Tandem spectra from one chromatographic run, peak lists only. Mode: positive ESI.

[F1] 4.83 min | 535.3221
535.320 | 100; 533.314 | 30; 533.305 | 29; 184.068 | 21; 241.147 | 17; 171.103 | 15; 265.142 | 13; 377.193 | 13; 137.060 | 13; 143.105 | 13; 251.119 | 13; 532.318 | 12; 380.217 | 12; 267.157 | 11

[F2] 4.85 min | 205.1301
205.128 | 100; 115.042 | 28; 171.080 | 23; 149.093 | 23; 175.106 | 22; 194.063 | 22; 157.878 | 22; 147.076 | 21; 107.082 | 20; 202.102 | 20; 137.096 | 18; 179.123 | 18; 182.085 | 18; 98.971 | 17

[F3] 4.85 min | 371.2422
371.238 | 100; 229.143 | 95; 353.239 | 57; 369.181 | 57; 335.222 | 55; 221.083 | 42; 293.211 | 41; 334.204 | 40; 262.139 | 38; 211.128 | 35; 221.159 | 35; 111.085 | 34; 132.109 | 34; 268.144 | 34

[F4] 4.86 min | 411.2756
393.256 | 100; 227.124 | 93; 393.262 | 82; 114.093 | 81; 111.077 | 79; 207.093 | 78; 167.107 | 75; 289.188 | 72; 409.253 | 72; 151.112 | 68; 375.247 | 67; 135.078 | 65; 293.201 | 65; 253.138 | 64

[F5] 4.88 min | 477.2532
475.259 | 100; 259.000 | 94; 309.150 | 89; 181.036 | 86; 99.040 | 59; 125.099 | 57; 95.045 | 55; 135.081 | 55; 241.094 | 55; 266.143 | 53; 299.165 | 48; 235.133 | 47; 123.078 | 46; 327.162 | 46

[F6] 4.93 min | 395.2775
239.164 | 100; 393.224 | 88; 377.267 | 76; 183.136 | 73; 390.166 | 73; 169.127 | 66; 295.226 | 66; 125.094 | 65; 165.125 | 65; 183.099 | 63; 127.113 | 60; 279.148 | 59; 378.269 | 58; 99.045 | 57

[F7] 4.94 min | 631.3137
631.310 | 100; 331.178 | 11; 581.293 | 9; 543.247 | 8; 215.120 | 8; 205.058 | 8; 235.153 | 8; 629.312 | 7; 401.222 | 7; 217.126 | 7; 587.275 | 7; 481.221 | 7; 629.360 | 7; 613.347 | 7

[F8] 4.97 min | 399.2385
211.132 | 100; 399.241 | 81; 127.112 | 38; 261.152 | 36; 139.112 | 33; 193.124 | 32; 240.080 | 31; 135.083 | 31; 397.187 | 30; 109.100 | 29; 199.078 | 28; 184.132 | 27; 209.115 | 27; 93.033 | 26

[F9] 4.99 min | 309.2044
223.129 | 100; 293.208 | 84; 98.063 | 81; 165.085 | 67; 291.251 | 65; 291.154 | 60; 291.188 | 57; 275.199 | 56; 151.110 | 54; 111.085 | 52; 133.097 | 52; 209.162 | 50; 135.122 | 49; 261.191 | 48

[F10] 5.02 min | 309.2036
291.252 | 100; 293.213 | 88; 127.108 | 74; 163.109 | 67; 273.182 | 65; 289.180 | 65; 111.079 | 56; 151.078 | 56; 139.078 | 55; 275.196 | 52; 108.058 | 50; 263.116 | 49; 155.113 | 48; 307.153 | 46

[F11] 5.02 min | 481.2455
481.243 | 100; 479.256 | 63; 155.102 | 47; 109.063 | 43; 327.163 | 40; 463.310 | 33; 249.146 | 32; 221.149 | 32; 341.169 | 32; 205.120 | 32; 479.293 | 32; 153.089 | 31; 277.172 | 31; 89.057 | 29

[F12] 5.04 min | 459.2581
227.128 | 100; 133.085 | 99; 290.198 | 99; 439.240 | 99; 272.149 | 86; 457.258 | 83; 271.145 | 74; 441.246 | 73; 299.175 | 70; 233.110 | 70; 327.158 | 70; 253.138 | 69; 363.220 | 67; 416.216 | 62

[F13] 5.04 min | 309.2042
309.201 | 100; 189.115 | 92; 275.202 | 92; 111.081 | 87; 293.218 | 85; 107.086 | 83; 307.186 | 83; 105.065 | 72; 307.154 | 68; 153.096 | 67; 231.175 | 67; 291.193 | 65; 193.117 | 62; 225.148 | 60

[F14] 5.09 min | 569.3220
567.316 | 100; 89.059 | 58; 395.206 | 49; 558.306 | 49; 143.106 | 47; 327.163 | 46; 177.111 | 44; 144.111 | 42; 513.328 | 42; 102.063 | 41; 163.073 | 39; 309.193 | 37; 551.298 | 37; 199.126 | 37

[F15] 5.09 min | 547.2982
529.301 | 100; 227.129 | 60; 545.301 | 48; 231.124 | 41; 387.241 | 38; 374.226 | 37; 355.211 | 36; 263.122 | 34; 511.302 | 34; 530.295 | 34; 341.190 | 33; 213.116 | 32; 259.174 | 31; 376.197 | 31

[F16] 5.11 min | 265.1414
265.143 | 100; 135.085 | 35; 247.142 | 28; 149.096 | 25; 149.135 | 19; 183.100 | 19; 93.073 | 18; 165.090 | 18; 222.786 | 18; 99.084 | 17; 127.116 | 17; 101.061 | 17; 217.075 | 17; 210.102 | 16

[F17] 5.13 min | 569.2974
569.295 | 100; 133.088 | 47; 567.324 | 30; 107.089 | 21; 535.328 | 20; 175.115 | 20; 533.317 | 20; 415.230 | 19; 382.191 | 18; 367.200 | 18; 181.121 | 17; 327.160 | 16; 251.124 | 16; 143.105 | 16

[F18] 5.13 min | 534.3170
184.073 | 100; 534.319 | 49; 518.326 | 19; 99.043 | 18; 532.336 | 18; 393.229 | 17; 417.230 | 16; 515.288 | 15; 104.109 | 15; 357.201 | 14; 229.116 | 14; 309.228 | 14; 501.329 | 14; 362.199 | 14

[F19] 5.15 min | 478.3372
478.335 | 100; 316.281 | 66; 476.279 | 29; 280.263 | 27; 476.321 | 25; 147.115 | 21; 475.295 | 21; 133.098 | 19; 229.154 | 19; 378.274 | 17; 253.144 | 17; 459.301 | 17; 460.332 | 17; 99.043 | 17

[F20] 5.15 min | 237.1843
237.188 | 100; 221.142 | 60; 155.107 | 59; 81.067 | 49; 167.079 | 42; 95.085 | 41; 109.063 | 40; 119.081 | 40; 83.087 | 37; 95.047 | 37; 127.080 | 36; 131.081 | 35; 198.075 | 35; 227.115 | 34

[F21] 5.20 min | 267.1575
267.156 | 100; 249.145 | 36; 232.142 | 19; 209.119 | 16; 127.073 | 14; 207.108 | 14; 131.092 | 13; 202.085 | 13; 161.137 | 13; 223.139 | 12; 207.134 | 12; 219.104 | 12; 233.125 | 12; 123.079 | 11

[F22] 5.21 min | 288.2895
288.292 | 100; 235.207 | 17; 253.219 | 10; 106.084 | 10; 95.084 | 9; 271.225 | 9; 155.104 | 9; 217.193 | 9; 271.199 | 9; 258.141 | 8; 251.202 | 8; 137.137 | 8; 175.093 | 8; 205.095 | 8

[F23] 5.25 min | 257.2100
211.200 | 100; 95.089 | 82; 179.143 | 70; 111.119 | 52; 184.102 | 51; 221.189 | 49; 119.088 | 46; 133.073 | 44; 151.112 | 43; 135.085 | 42; 203.174 | 41; 205.177 | 41; 96.087 | 40; 165.067 | 40

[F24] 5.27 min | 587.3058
569.294 | 100; 227.123 | 44; 584.320 | 37; 141.088 | 37; 570.299 | 34; 415.227 | 33; 133.086 | 30; 189.110 | 27; 149.099 | 27; 171.097 | 27; 243.119 | 25; 413.215 | 25; 400.187 | 23; 585.299 | 23

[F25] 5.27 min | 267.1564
267.155 | 100; 249.140 | 30; 251.200 | 29; 209.116 | 18; 249.160 | 15; 184.207 | 14; 209.152 | 14; 155.108 | 14; 133.102 | 13; 85.096 | 13; 203.101 | 13; 222.186 | 13; 161.124 | 13; 208.178 | 13

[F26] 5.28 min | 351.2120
351.211 | 100; 181.116 | 24; 349.196 | 23; 333.202 | 17; 123.076 | 14; 141.086 | 14; 169.109 | 14; 127.121 | 14; 167.070 | 13; 193.098 | 13; 99.086 | 12; 95.090 | 12; 144.811 | 12; 133.101 | 12

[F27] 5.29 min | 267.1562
267.156 | 100; 249.177 | 26; 231.143 | 24; 223.163 | 22; 205.193 | 21; 179.146 | 17; 249.143 | 17; 186.063 | 16; 135.119 | 15; 251.200 | 15; 85.059 | 15; 186.109 | 15; 95.085 | 14; 99.042 | 14

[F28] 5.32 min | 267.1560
267.157 | 100; 249.188 | 17; 249.139 | 14; 248.199 | 13; 153.086 | 13; 154.126 | 11; 217.089 | 11; 183.135 | 11; 139.023 | 11; 167.068 | 11; 223.168 | 11; 251.202 | 10; 95.085 | 10; 150.056 | 10

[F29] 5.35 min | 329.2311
293.216 | 100; 125.096 | 95; 311.214 | 72; 155.107 | 64; 295.220 | 63; 251.200 | 61; 313.170 | 56; 327.214 | 52; 107.085 | 47; 168.041 | 47; 137.132 | 46; 320.659 | 44; 211.129 | 43; 253.169 | 43

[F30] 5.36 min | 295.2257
277.214 | 100; 121.101 | 95; 279.198 | 62; 151.110 | 58; 125.095 | 46; 193.123 | 44; 99.043 | 43; 173.132 | 40; 275.197 | 40; 109.098 | 38; 125.063 | 35; 119.084 | 34; 205.081 | 33; 132.084 | 33

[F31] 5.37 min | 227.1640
109.102 | 100; 227.162 | 87; 109.012 | 83; 209.155 | 82; 191.185 | 75; 123.079 | 74; 93.069 | 72; 125.094 | 69; 157.107 | 68; 151.037 | 67; 167.146 | 66; 210.164 | 65; 160.057 | 60; 191.161 | 60

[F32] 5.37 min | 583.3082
583.317 | 100; 581.332 | 85; 581.294 | 73; 125.095 | 44; 580.360 | 41; 397.231 | 37; 395.213 | 36; 333.200 | 35; 384.246 | 35; 545.323 | 35; 299.166 | 34; 167.107 | 34; 564.354 | 34; 563.349 | 32

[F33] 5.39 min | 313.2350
313.234 | 100; 207.138 | 32; 297.207 | 31; 111.043 | 29; 279.231 | 29; 95.085 | 28; 123.118 | 27; 157.078 | 27; 111.079 | 24; 277.213 | 24; 279.198 | 22; 165.125 | 22; 173.093 | 22; 165.098 | 21

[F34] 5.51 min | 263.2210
263.218 | 100; 151.095 | 70; 133.087 | 53; 113.133 | 30; 192.144 | 29; 231.090 | 28; 137.126 | 28; 97.105 | 26; 229.208 | 26; 241.140 | 26; 202.094 | 25; 254.167 | 25; 219.180 | 24; 229.100 | 24

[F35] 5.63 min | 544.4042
544.400 | 100; 177.113 | 64; 95.048 | 61; 527.385 | 61; 121.101 | 51; 133.086 | 49; 529.328 | 47; 227.119 | 45; 431.270 | 40; 541.318 | 39; 89.059 | 38; 105.070 | 37; 151.049 | 37; 175.117 | 36

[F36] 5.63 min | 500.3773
500.373 | 100; 133.083 | 55; 221.143 | 44; 483.354 | 37; 259.163 | 36; 483.245 | 34; 225.117 | 31; 239.132 | 28; 103.040 | 28; 221.086 | 28; 223.154 | 28; 393.884 | 28; 341.202 | 27; 119.082 | 27

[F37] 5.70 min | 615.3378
227.125 | 100; 613.403 | 94; 579.314 | 82; 613.353 | 80; 331.189 | 75; 598.340 | 72; 599.341 | 66; 415.238 | 62; 189.110 | 61; 427.234 | 60; 401.219 | 57; 111.081 | 54; 561.304 | 52; 409.236 | 49

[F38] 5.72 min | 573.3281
227.128 | 100; 385.221 | 68; 555.321 | 64; 537.303 | 56; 415.233 | 38; 397.216 | 37; 189.111 | 37; 399.238 | 37; 125.093 | 34; 213.109 | 32; 571.348 | 32; 557.362 | 29; 557.322 | 26; 383.198 | 24

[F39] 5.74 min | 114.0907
114.091 | 100; 96.080 | 6

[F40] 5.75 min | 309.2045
291.194 | 100; 307.142 | 81; 99.043 | 75; 293.209 | 71; 291.261 | 66; 205.126 | 58; 136.111 | 53; 273.185 | 53; 185.120 | 51; 175.152 | 49; 111.077 | 49; 135.115 | 49; 307.184 | 49; 89.061 | 48

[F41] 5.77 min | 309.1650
291.251 | 100; 291.193 | 79; 293.204 | 78; 95.087 | 73; 307.187 | 70; 211.167 | 65; 292.245 | 59; 125.094 | 58; 151.097 | 56; 155.067 | 56; 167.103 | 52; 97.101 | 49; 207.068 | 47; 286.147 | 46

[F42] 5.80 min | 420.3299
420.331 | 100; 402.324 | 34; 162.073 | 33; 97.100 | 29; 133.102 | 23; 403.242 | 22; 374.321 | 21; 343.234 | 19; 89.079 | 19; 132.063 | 18; 95.081 | 18; 89.057 | 17; 119.087 | 17; 118.091 | 16

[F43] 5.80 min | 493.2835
267.154 | 100; 491.304 | 78; 89.060 | 63; 394.213 | 59; 120.079 | 56; 166.104 | 56; 245.071 | 54; 477.335 | 45; 197.120 | 44; 245.127 | 44; 490.490 | 44; 402.261 | 42; 248.143 | 42; 257.187 | 41

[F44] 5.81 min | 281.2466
97.100 | 100; 245.224 | 77; 140.108 | 74; 93.069 | 70; 133.101 | 65; 123.081 | 62; 188.152 | 61; 263.235 | 58; 111.115 | 55; 197.148 | 52; 129.093 | 50; 263.119 | 50; 149.019 | 49; 141.127 | 49

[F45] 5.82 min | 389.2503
201.147 | 100; 245.138 | 60; 163.111 | 49; 372.245 | 45; 227.128 | 44; 371.242 | 43; 189.112 | 40; 127.109 | 40; 145.119 | 34; 125.098 | 33; 96.095 | 32; 103.075 | 27; 130.090 | 24; 228.137 | 24

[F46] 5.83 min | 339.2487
339.247 | 100; 337.233 | 29; 302.174 | 27; 90.061 | 27; 279.227 | 25; 305.310 | 25; 121.102 | 25; 321.262 | 25; 143.098 | 24; 171.098 | 24; 109.105 | 23; 99.041 | 22; 177.169 | 22; 163.094 | 21

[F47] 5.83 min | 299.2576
257.244 | 100; 281.246 | 98; 182.118 | 94; 97.100 | 82; 263.236 | 78; 219.209 | 66; 282.214 | 48; 93.066 | 46; 95.084 | 46; 141.124 | 44; 123.080 | 44; 253.253 | 44; 200.126 | 43; 121.100 | 42

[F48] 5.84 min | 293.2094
293.207 | 100; 151.106 | 22; 275.196 | 21; 277.212 | 21; 137.128 | 18; 186.101 | 17; 275.255 | 17; 133.097 | 16; 165.027 | 16; 89.064 | 15; 177.133 | 15; 189.127 | 15; 149.096 | 15; 165.060 | 14

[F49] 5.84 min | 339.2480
339.248 | 100; 93.070 | 29; 337.230 | 27; 253.106 | 23; 147.113 | 21; 193.163 | 21; 321.190 | 20; 152.043 | 19; 208.158 | 19; 114.091 | 18; 211.149 | 17; 259.110 | 17; 305.244 | 17; 153.135 | 17

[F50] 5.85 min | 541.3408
227.129 | 100; 171.097 | 87; 369.222 | 86; 399.236 | 86; 125.092 | 80; 199.151 | 80; 151.114 | 69; 521.335 | 68; 180.108 | 60; 97.101 | 55; 226.142 | 53; 209.186 | 53; 400.243 | 53; 111.081 | 51

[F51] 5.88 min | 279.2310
203.177 | 100; 149.019 | 90; 135.119 | 84; 121.100 | 82; 261.223 | 79; 99.043 | 77; 141.089 | 75; 243.208 | 71; 109.102 | 71; 133.101 | 63; 147.114 | 62; 149.131 | 61; 279.228 | 56; 107.083 | 50

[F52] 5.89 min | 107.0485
107.049 | 100; 90.911 | 10

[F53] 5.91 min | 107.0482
107.048 | 100; 107.084 | 10

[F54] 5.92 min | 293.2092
293.214 | 100; 177.125 | 51; 277.213 | 44; 177.153 | 42; 93.069 | 38; 149.198 | 37; 139.076 | 37; 275.193 | 35; 83.084 | 31; 141.093 | 30; 247.176 | 30; 108.092 | 30; 138.131 | 30; 127.074 | 29

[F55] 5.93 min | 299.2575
299.255 | 100; 239.235 | 88; 281.244 | 88; 95.086 | 62; 135.116 | 62; 123.118 | 59; 257.253 | 59; 263.231 | 56; 97.099 | 48; 111.114 | 48; 235.209 | 47; 240.241 | 47; 235.240 | 42; 155.142 | 41

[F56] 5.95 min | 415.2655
415.267 | 100; 398.354 | 10; 399.316 | 10; 396.306 | 9; 118.088 | 8; 185.081 | 7; 203.172 | 7; 151.121 | 6; 185.108 | 6; 135.114 | 6; 379.223 | 6; 295.091 | 5; 314.208 | 5; 159.114 | 5

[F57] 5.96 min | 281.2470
263.233 | 100; 263.195 | 71; 245.223 | 68; 83.087 | 65; 151.107 | 58; 95.085 | 56; 242.287 | 46; 137.132 | 46; 159.122 | 46; 109.101 | 45; 196.166 | 45; 265.213 | 42; 193.120 | 40; 123.116 | 40

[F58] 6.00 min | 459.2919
459.291 | 100; 265.165 | 7; 209.120 | 7; 457.221 | 7; 457.259 | 7; 97.066 | 6; 457.333 | 6; 99.078 | 6; 183.111 | 6; 423.312 | 6; 405.285 | 6; 457.316 | 6; 425.341 | 6; 121.099 | 6

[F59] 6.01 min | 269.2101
269.207 | 100; 251.201 | 76; 121.099 | 47; 125.100 | 47; 252.205 | 46; 142.098 | 39; 141.131 | 38; 81.068 | 36; 157.110 | 33; 217.210 | 33; 159.113 | 32; 135.113 | 32; 246.030 | 31; 206.110 | 31

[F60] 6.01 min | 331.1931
331.195 | 100; 313.177 | 98; 284.293 | 67; 231.181 | 36; 321.150 | 30; 312.206 | 29; 97.075 | 28; 233.226 | 28; 304.217 | 28; 87.046 | 27; 329.364 | 26; 85.100 | 26; 167.148 | 26; 122.081 | 24

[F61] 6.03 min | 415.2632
415.262 | 100; 396.305 | 68; 163.113 | 54; 311.121 | 47; 153.086 | 39; 413.320 | 35; 378.298 | 29; 413.278 | 29; 95.087 | 28; 413.255 | 28; 371.235 | 28; 169.117 | 26; 173.112 | 26; 194.113 | 26

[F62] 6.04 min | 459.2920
459.296 | 100; 441.331 | 23; 423.239 | 23; 405.286 | 20; 281.239 | 19; 444.340 | 18; 443.285 | 18; 438.355 | 18; 162.056 | 17; 335.219 | 17; 175.147 | 17; 199.112 | 17; 133.100 | 16; 97.103 | 16

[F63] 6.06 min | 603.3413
227.128 | 100; 165.095 | 77; 507.299 | 69; 133.087 | 64; 125.097 | 61; 338.223 | 59; 189.107 | 56; 415.234 | 55; 507.333 | 55; 601.372 | 55; 175.101 | 52; 426.217 | 52; 397.218 | 51; 421.245 | 51

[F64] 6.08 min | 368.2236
345.208 | 100; 327.199 | 98; 347.211 | 23; 328.200 | 23; 351.257 | 20; 346.208 | 19; 91.053 | 16; 277.216 | 15; 133.100 | 14; 92.057 | 11; 119.085 | 11; 159.010 | 10; 317.178 | 9; 161.136 | 9

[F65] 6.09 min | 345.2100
345.212 | 100; 327.198 | 45; 213.121 | 38; 111.112 | 29; 125.103 | 27; 326.275 | 27; 133.108 | 27; 199.168 | 26; 343.195 | 26; 162.085 | 25; 329.206 | 25; 123.079 | 24; 156.134 | 24; 109.059 | 23

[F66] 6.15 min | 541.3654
245.136 | 100; 125.093 | 89; 463.302 | 64; 523.359 | 60; 227.126 | 56; 525.334 | 52; 227.160 | 45; 462.228 | 41; 269.208 | 40; 307.147 | 38; 177.114 | 36; 326.275 | 36; 219.206 | 35; 395.299 | 35

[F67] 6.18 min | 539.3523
109.100 | 100; 537.346 | 93; 133.086 | 80; 143.105 | 78; 536.793 | 75; 393.208 | 71; 278.176 | 69; 89.059 | 68; 115.076 | 68; 265.151 | 64; 525.298 | 64; 125.095 | 63; 127.110 | 60; 191.153 | 56

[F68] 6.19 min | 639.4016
133.085 | 100; 313.235 | 87; 89.059 | 79; 127.143 | 71; 461.344 | 69; 637.405 | 68; 221.134 | 67; 95.088 | 62; 265.172 | 62; 636.469 | 61; 209.125 | 60; 311.202 | 59; 183.120 | 58; 184.071 | 58

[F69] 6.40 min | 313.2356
313.235 | 100; 277.211 | 20; 295.220 | 20; 259.207 | 16; 127.113 | 16; 249.231 | 12; 237.216 | 12; 236.171 | 10; 218.160 | 9; 228.243 | 9; 284.133 | 9; 209.158 | 9; 111.114 | 9; 238.225 | 9

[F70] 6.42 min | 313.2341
313.233 | 100; 293.214 | 19; 277.211 | 18; 269.250 | 16; 249.221 | 14; 127.110 | 14; 135.115 | 13; 295.223 | 12; 119.086 | 12; 267.231 | 12; 93.075 | 11; 282.193 | 11; 173.125 | 11; 169.126 | 10

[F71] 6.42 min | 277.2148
149.021 | 100; 235.169 | 83; 277.212 | 83; 179.140 | 77; 221.120 | 70; 109.100 | 67; 119.085 | 60; 133.109 | 60; 165.165 | 54; 177.092 | 51; 133.087 | 50; 195.143 | 50; 95.086 | 49; 93.071 | 48

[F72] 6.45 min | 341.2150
341.219 | 100; 163.076 | 93; 323.253 | 90; 137.131 | 57; 105.032 | 50; 339.285 | 47; 321.273 | 45; 109.102 | 45; 159.011 | 45; 307.262 | 40; 183.098 | 39; 322.244 | 39; 325.271 | 35; 93.072 | 34

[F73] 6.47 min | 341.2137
341.215 | 100; 163.073 | 55; 171.008 | 48; 321.241 | 34; 339.285 | 34; 298.277 | 33; 91.055 | 30; 322.240 | 29; 323.259 | 24; 321.268 | 22; 301.160 | 20; 95.045 | 20; 169.162 | 20; 229.200 | 19

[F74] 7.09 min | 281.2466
245.225 | 100; 263.234 | 99; 246.229 | 84; 133.101 | 67; 149.129 | 67; 265.253 | 67; 281.250 | 58; 119.086 | 57; 167.148 | 56; 123.118 | 53; 150.026 | 52; 109.103 | 50; 97.100 | 49; 206.086 | 49

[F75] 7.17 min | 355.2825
355.280 | 100; 263.237 | 21; 115.084 | 16; 121.100 | 15; 337.265 | 15; 99.064 | 14; 136.116 | 13; 172.112 | 13; 268.129 | 13; 292.141 | 13; 245.252 | 12; 228.138 | 12; 271.247 | 12; 161.128 | 11

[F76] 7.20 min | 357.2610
357.264 | 100; 355.281 | 23; 263.234 | 12; 245.229 | 11; 121.100 | 11; 157.097 | 10; 247.236 | 9; 162.138 | 9; 183.136 | 8; 202.903 | 8; 340.340 | 8; 322.306 | 8; 95.087 | 8; 111.127 | 8

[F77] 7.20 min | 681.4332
681.433 | 100; 679.451 | 74; 679.433 | 69; 184.074 | 38; 678.472 | 30; 663.422 | 30; 496.336 | 28; 171.099 | 24; 251.202 | 24; 387.222 | 22; 493.326 | 22; 177.111 | 22; 500.432 | 21; 399.344 | 20

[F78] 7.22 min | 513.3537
513.351 | 100; 447.297 | 77; 186.124 | 61; 267.152 | 60; 191.174 | 47; 495.378 | 41; 117.089 | 41; 511.377 | 39; 175.129 | 38; 115.074 | 37; 89.059 | 36; 393.318 | 31; 127.103 | 30; 145.129 | 30

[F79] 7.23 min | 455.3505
455.348 | 100; 207.174 | 43; 233.151 | 27; 229.158 | 26; 187.147 | 17; 437.335 | 16; 147.120 | 15; 247.170 | 15; 123.115 | 14; 439.328 | 13; 119.083 | 13; 173.093 | 12; 436.323 | 11; 189.161 | 11

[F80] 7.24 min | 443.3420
443.336 | 100; 441.329 | 25; 95.084 | 16; 109.103 | 14; 441.336 | 14; 425.375 | 13; 427.363 | 13; 407.370 | 12; 315.262 | 12; 97.098 | 11; 83.085 | 11; 149.132 | 11; 175.108 | 11; 423.352 | 11

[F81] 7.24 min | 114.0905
114.091 | 100; 97.060 | 10; 96.079 | 9

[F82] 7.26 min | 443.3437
425.378 | 100; 426.382 | 95; 135.116 | 93; 441.336 | 89; 145.104 | 80; 163.148 | 78; 121.104 | 77; 123.120 | 74; 425.343 | 68; 217.197 | 65; 235.204 | 60; 441.302 | 55; 95.086 | 55; 145.125 | 53

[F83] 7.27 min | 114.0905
114.092 | 100; 96.077 | 15

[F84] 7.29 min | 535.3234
535.331 | 100; 533.373 | 30; 532.388 | 23; 491.407 | 11; 493.333 | 10; 365.285 | 10; 222.071 | 9; 173.099 | 9; 183.140 | 9; 421.237 | 9; 110.067 | 8; 209.117 | 8; 278.196 | 8; 327.250 | 8

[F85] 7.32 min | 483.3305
483.330 | 100; 469.333 | 35; 481.341 | 33; 465.369 | 33; 133.085 | 33; 481.326 | 30; 466.348 | 26; 345.191 | 24; 439.320 | 23; 153.123 | 21; 467.361 | 21; 121.064 | 21; 271.221 | 21; 395.326 | 21

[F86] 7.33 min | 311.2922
107.085 | 100; 199.165 | 85; 293.284 | 68; 181.157 | 63; 295.248 | 54; 165.173 | 51; 205.201 | 51; 201.172 | 50; 207.164 | 50; 111.125 | 49; 157.129 | 49; 124.113 | 49; 109.102 | 48; 211.140 | 48

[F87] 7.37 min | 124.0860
124.087 | 100; 109.771 | 13; 101.527 | 10

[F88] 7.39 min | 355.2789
355.280 | 100; 335.299 | 17; 203.102 | 17; 331.301 | 17; 337.318 | 16; 137.090 | 16; 188.117 | 15; 336.285 | 15; 263.278 | 15; 112.119 | 14; 113.076 | 14; 218.131 | 14; 319.308 | 14; 197.109 | 13

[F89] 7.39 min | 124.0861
124.086 | 100; 80.048 | 12; 107.082 | 11; 107.059 | 9

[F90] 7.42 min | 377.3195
377.316 | 100; 211.146 | 23; 133.087 | 22; 375.245 | 22; 253.193 | 21; 157.104 | 18; 295.306 | 17; 275.107 | 17; 93.069 | 16; 151.149 | 16; 95.084 | 16; 337.213 | 15; 366.227 | 15; 270.089 | 14

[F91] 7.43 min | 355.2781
355.281 | 100; 338.339 | 22; 337.284 | 21; 95.084 | 18; 353.306 | 17; 127.094 | 15; 336.386 | 14; 227.133 | 14; 193.195 | 14; 249.259 | 14; 310.316 | 13; 313.292 | 12; 200.129 | 12; 113.084 | 12

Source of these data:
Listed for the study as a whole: Homo sapiens, environmental samples
Instrument: maXis
Study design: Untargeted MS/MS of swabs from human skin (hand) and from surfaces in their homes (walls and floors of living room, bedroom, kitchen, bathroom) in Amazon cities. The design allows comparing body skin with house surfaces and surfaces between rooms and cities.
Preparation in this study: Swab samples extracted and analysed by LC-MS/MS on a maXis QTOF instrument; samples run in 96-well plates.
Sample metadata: material: house wall surface
Title: Amazon skin and environmental samples
